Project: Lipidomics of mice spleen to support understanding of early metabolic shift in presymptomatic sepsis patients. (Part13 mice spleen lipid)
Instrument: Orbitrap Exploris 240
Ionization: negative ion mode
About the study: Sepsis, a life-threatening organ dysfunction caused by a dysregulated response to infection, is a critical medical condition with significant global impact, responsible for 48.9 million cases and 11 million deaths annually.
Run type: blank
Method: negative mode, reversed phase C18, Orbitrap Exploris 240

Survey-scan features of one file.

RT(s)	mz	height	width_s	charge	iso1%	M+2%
74	607.078	2.0e5	5	1	51	30
74	636.030	1.5e5	5	1	57	25
75	549.053	2.1e5	4	1	41	-
75	567.981	1.2e5	5	1	57	85
76	501.941	2.6e5	4	1	30	16
76	505.980	1.6e5	3	1	26	-
76	209.834	1.6e5	20	-	-	-
76	557.953	1.1e5	4	1	39	75
76	518.004	9.0e5	5	1	39	-
76	283.031	4.7e5	4	-	-	-
76	563.033	3.4e5	4	1	41	26
76	571.928	2.0e5	4	-	-	-
76	255.822	1.6e5	17	-	-	-
76	239.949	1.3e5	17	-	-	-
76	530.981	1.2e5	4	1	38	23
76	284.031	1.2e5	3	-	-	-
76	520.953	1.1e5	3	1	33	51
77	221.842	4.0e5	18	-	-	-
78	219.845	6.1e5	18	-	-	-
78	207.837	4.3e5	18	-	-	-
78	217.866	2.2e5	18	-	-	-
78	489.277	1.2e5	3	-	-	-
79	205.840	4.3e5	18	-	-	-
81	562.012	7.9e5	3	1	37	25
81	579.064	6.8e5	3	1	41	26
81	499.072	5.1e5	3	-	-	-
81	563.069	4.0e5	3	1	43	34
81	463.095	3.7e5	3	-	-	-
81	597.988	3.6e5	3	1	47	64
81	501.069	3.2e5	3	1	33	-
81	375.041	3.1e5	3	1	20	-
81	581.996	3.0e5	3	1	36	-
81	591.954	2.9e5	3	1	40	-
81	544.997	2.4e5	6	1	31	31
81	904.110	2.3e5	3	1	66	67
81	507.062	1.7e5	5	-	-	-
81	828.112	1.4e5	5	-	-	-
81	551.069	1.3e5	3	1	42	-
81	549.988	1.1e5	3	-	-	-
82	519.995	3.3e5	5	1	27	-
82	571.969	2.8e5	5	1	30	67
82	534.968	2.2e5	5	1	36	65
82	571.054	1.3e5	5	1	44	-
82	829.114	1.2e5	4	1	75	50
82	515.956	5.3e5	6	1	32	15
82	475.071	1.1e5	5	-	-	-
82	530.024	1.1e5	5	1	40	-
82	303.939	1.1e5	16	-	-	-
83	549.016	1.5e5	4	1	50	-
83	567.942	1.2e5	3	-	-	-
83	569.938	1.1e5	3	-	-	-
84	571.929	7.3e5	3	1	39	93
84	591.986	4.3e5	3	1	44	36
84	575.923	2.3e5	2	-	-	-
84	903.131	3.6e5	4	-	-	-
85	447.063	7.5e5	4	1	48	-
85	625.952	4.6e5	6	-	-	-
85	225.008	4.5e5	5	-	-	-
85	298.047	3.7e5	7	-	-	-
85	609.987	3.6e5	6	-	-	-
85	201.071	2.7e5	4	-	-	-
85	620.093	2.6e5	6	-	-	-
85	623.028	2.5e5	6	1	54	-
85	299.044	2.4e5	5	-	-	-
85	962.096	2.2e5	4	-	-	-
85	611.985	2.1e5	6	-	-	-
85	613.000	2.0e5	4	-	-	-
85	688.039	1.4e5	7	-	-	-
85	632.817	1.3e5	12	-	-	-
86	645.992	1.1e6	6	1	49	58
86	225.025	1.1e6	3	-	-	-
86	203.087	9.6e5	5	-	-	-
86	497.092	8.8e5	4	1	47	51
86	974.154	7.0e5	4	1	63	-
86	621.091	6.9e5	6	1	47	29
86	627.067	6.9e5	5	1	60	33
86	583.985	6.8e5	6	-	-	-
86	645.072	5.8e5	6	1	40	30
86	590.041	5.6e5	4	1	59	39
86	604.043	4.6e5	6	1	52	-
86	487.112	4.2e5	4	-	-	-
86	593.096	4.1e5	5	1	42	26
86	544.038	4.0e5	3	1	54	-
86	203.074	4.0e5	5	-	-	-
86	674.026	4.0e5	5	1	39	-
86	663.997	3.5e5	6	-	-	-
86	1438.270	2.9e5	3	1	125	-
86	445.084	2.7e5	3	-	-	-
86	533.118	2.7e5	3	-	-	-
86	703.347	2.5e5	4	-	-	-
86	629.989	2.3e5	5	-	-	-
86	433.102	2.1e5	5	-	-	-
86	641.376	2.0e5	5	-	-	-
86	638.833	1.9e5	6	-	-	-
86	541.100	1.8e5	3	-	-	-
86	631.986	1.7e5	6	-	-	-
86	586.820	1.6e5	6	-	-	-
86	387.097	1.5e5	3	-	-	-
86	646.961	1.3e5	5	-	-	-
86	257.768	1.1e5	8	-	-	-
